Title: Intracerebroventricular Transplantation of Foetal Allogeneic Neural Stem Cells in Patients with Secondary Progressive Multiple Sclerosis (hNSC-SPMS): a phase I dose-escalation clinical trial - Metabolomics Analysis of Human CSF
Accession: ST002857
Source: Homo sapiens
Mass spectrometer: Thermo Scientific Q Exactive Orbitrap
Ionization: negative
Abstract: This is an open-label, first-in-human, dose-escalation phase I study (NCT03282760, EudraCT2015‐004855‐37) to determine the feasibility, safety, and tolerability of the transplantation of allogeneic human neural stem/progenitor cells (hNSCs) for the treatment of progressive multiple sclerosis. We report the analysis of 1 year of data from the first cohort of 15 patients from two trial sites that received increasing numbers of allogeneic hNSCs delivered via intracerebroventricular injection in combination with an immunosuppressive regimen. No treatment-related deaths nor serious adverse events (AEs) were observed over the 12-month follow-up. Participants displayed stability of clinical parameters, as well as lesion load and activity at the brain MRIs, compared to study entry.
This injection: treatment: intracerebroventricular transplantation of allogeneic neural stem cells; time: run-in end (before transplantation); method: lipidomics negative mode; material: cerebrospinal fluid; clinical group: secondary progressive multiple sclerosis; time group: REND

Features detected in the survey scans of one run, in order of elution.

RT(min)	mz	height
1.23	173.0922	1.1e4
1.23	310.1776	1.0e4
1.23	187.0975	9.9e3
1.23	276.1358	7.7e3
1.24	238.8919	1.4e4
1.24	214.1085	1.3e4
1.24	160.0507	1.0e4
1.24	204.0778	9.4e3
1.24	200.1282	1.6e4
1.24	320.0333	1.5e4
1.24	202.1077	1.4e4
1.24	157.0609	1.4e4
1.24	138.0742	1.1e4
1.24	160.0970	1.1e4
1.24	196.1337	1.1e4
1.24	441.0171	7.1e3
1.26	212.1036	3.5e4
1.26	267.1716	2.3e4
1.26	281.1873	1.4e4
1.26	235.1093	1.4e4
1.26	271.1660	1.3e4
1.26	238.1445	1.2e4
1.26	374.9918	1.0e4
1.26	142.0399	9.7e3
1.26	185.0818	1.1e4
1.26	243.1352	9.8e3
1.27	209.0667	1.9e4
1.27	248.5816	1.6e4
1.27	316.0575	1.5e4
1.27	133.0759	1.0e4
1.27	126.9037	9.4e3
1.28	376.0249	1.0e4
1.28	137.0708	8.5e4
1.28	211.1084	6.0e4
1.28	171.1382	5.3e4
1.28	131.0602	2.2e4
1.28	508.1211	2.1e4
1.28	154.0499	1.6e4
1.28	156.1020	1.6e4
1.28	162.0186	1.5e4
1.28	184.1081	1.5e4
1.28	198.0762	1.5e4
1.28	154.0610	1.2e4
1.28	146.0813	9.5e3
1.29	242.2207	2.6e4
1.29	189.0065	2.2e4
1.29	225.1599	1.9e4
1.29	397.9446	1.7e4
1.30	204.1229	1.2e4
1.30	170.1009	8.2e3
1.30	241.1558	2.8e4
1.30	351.0163	1.7e4
1.30	422.8519	1.0e4
1.31	143.0451	6.9e4
1.31	248.0794	4.4e4
1.31	174.0010	2.0e4
1.31	447.0816	1.4e4
1.31	524.1360	1.3e4
1.31	746.1364	1.3e4
1.32	179.0558	1.2e4
1.32	189.9785	1.1e4
1.32	158.1256	1.1e4
1.32	175.1333	1.1e4
1.32	150.0743	9.7e3
1.32	447.1341	5.4e4
1.32	322.1774	2.1e4
1.32	176.0918	1.4e4
1.33	204.0259	3.1e4
1.33	238.8706	1.8e4
1.33	218.1291	1.5e4
1.33	165.0852	1.0e4
1.33	129.0909	7.5e3
1.34	224.6706	2.4e4
1.34	270.2153	1.8e4
1.34	144.1018	1.7e4
1.34	182.1175	1.5e4
1.34	142.0863	1.4e4
1.34	184.1336	1.4e4
1.34	209.0671	1.2e4
1.34	223.1229	5.2e4
1.34	238.6763	5.0e4
1.34	375.0243	3.9e4
1.34	497.1671	2.7e4
1.34	320.0331	2.2e4
1.34	219.0075	2.2e4
1.34	241.1194	1.7e4
1.34	157.0506	1.1e4
1.35	239.4462	1.1e5
1.35	150.0662	9.0e4
1.35	218.0061	8.1e4
1.35	223.1326	2.7e4
1.35	265.1557	2.0e4
1.35	224.6753	2.0e4
1.35	498.0930	1.6e4
1.35	214.1084	1.4e4
1.35	322.0625	1.3e4
1.35	194.9816	1.1e4
1.35	128.0705	1.0e4
1.35	183.1379	1.0e4
1.35	129.0544	8.7e3
1.36	149.0709	7.9e4
1.36	377.0580	6.2e4
1.36	232.1092	2.3e4
1.36	208.9759	2.0e4
1.36	132.0442	2.0e4
1.36	196.0973	1.9e4
1.36	198.1239	1.9e4
1.36	179.1178	1.3e4
1.36	226.9867	9.1e4
1.36	195.1134	7.0e4
1.36	188.1286	3.6e4
1.36	235.1448	2.2e4
1.36	353.0136	1.8e4
1.36	176.9800	1.3e4
1.36	143.0813	1.2e4
1.36	198.9055	1.2e4
1.37	255.0547	3.6e4
1.37	399.0398	2.7e4
1.37	344.0385	2.3e4
1.37	399.0275	1.6e4
1.37	188.0094	1.5e4
1.37	169.0859	1.2e4
1.38	333.0494	2.3e4
1.38	162.0186	1.5e4
1.38	191.0184	9.2e3
1.38	140.0705	7.9e4
1.38	150.0115	2.1e4
1.38	195.0773	1.5e4
1.38	135.0440	1.3e4
1.38	151.0602	9.6e3
1.39	153.1023	8.1e4
1.39	305.0312	1.6e4
1.39	149.0597	1.2e4
1.39	202.1076	1.0e4
1.39	179.9046	9.5e3
1.40	162.8924	6.1e4
1.40	220.9954	2.8e4
1.40	271.2280	2.1e4
1.40	136.0393	1.2e4
1.40	178.0866	1.1e4
1.40	249.1350	2.0e4
1.40	199.1083	1.8e4
1.40	344.9989	1.7e4
1.40	168.0018	1.6e4
1.40	138.0741	1.2e4
1.41	329.0214	1.7e4
1.42	594.1229	2.8e4
1.43	332.0525	2.9e4
1.43	181.0975	8.9e4
1.43	202.9870	7.0e4
1.43	459.2027	6.6e4
1.43	169.0974	6.6e4
1.43	157.0860	4.0e4
1.43	300.0439	3.5e4
1.43	398.9440	3.3e4
1.43	302.0768	3.3e4
1.43	205.0976	3.2e4
1.44	206.9961	1.0e5
1.44	381.0713	7.9e4
1.44	243.0355	7.4e4
1.44	151.0052	6.7e4
1.44	177.1025	4.4e4
1.44	215.0091	3.5e4
1.45	221.0486	1.1e5
1.45	335.5724	9.8e4
1.45	150.0079	9.3e4
1.45	238.6768	7.5e4
1.45	395.2439	7.4e4
1.45	255.1961	3.5e4
1.45	499.0902	2.6e4
1.45	261.0417	9.6e4
1.45	157.1224	8.0e4
1.45	373.0625	3.1e4
1.45	430.6883	2.9e4
1.45	384.9500	2.8e4
1.45	192.9806	2.6e4
1.45	422.8520	2.1e4
1.46	141.0658	3.2e4
1.46	198.1129	3.1e4
1.46	168.0657	2.1e4
1.47	242.0384	6.7e4
1.47	225.3777	6.0e4
1.47	221.1292	5.5e4
1.47	150.9876	5.0e4
1.47	250.1558	4.7e4
1.47	150.0116	3.1e4
1.47	137.0708	1.1e5
1.47	164.0820	8.0e4
1.47	164.8945	2.3e4
1.47	192.0768	1.9e4
1.48	223.6764	6.0e4
1.48	400.9450	3.0e4
1.48	148.0505	2.3e4
1.49	205.1086	2.7e4
1.49	130.0649	1.4e4
1.49	144.0555	1.4e4
1.50	140.0705	9.6e4
1.50	343.0372	6.8e4
1.50	154.0863	6.6e4
1.50	148.0756	5.9e4
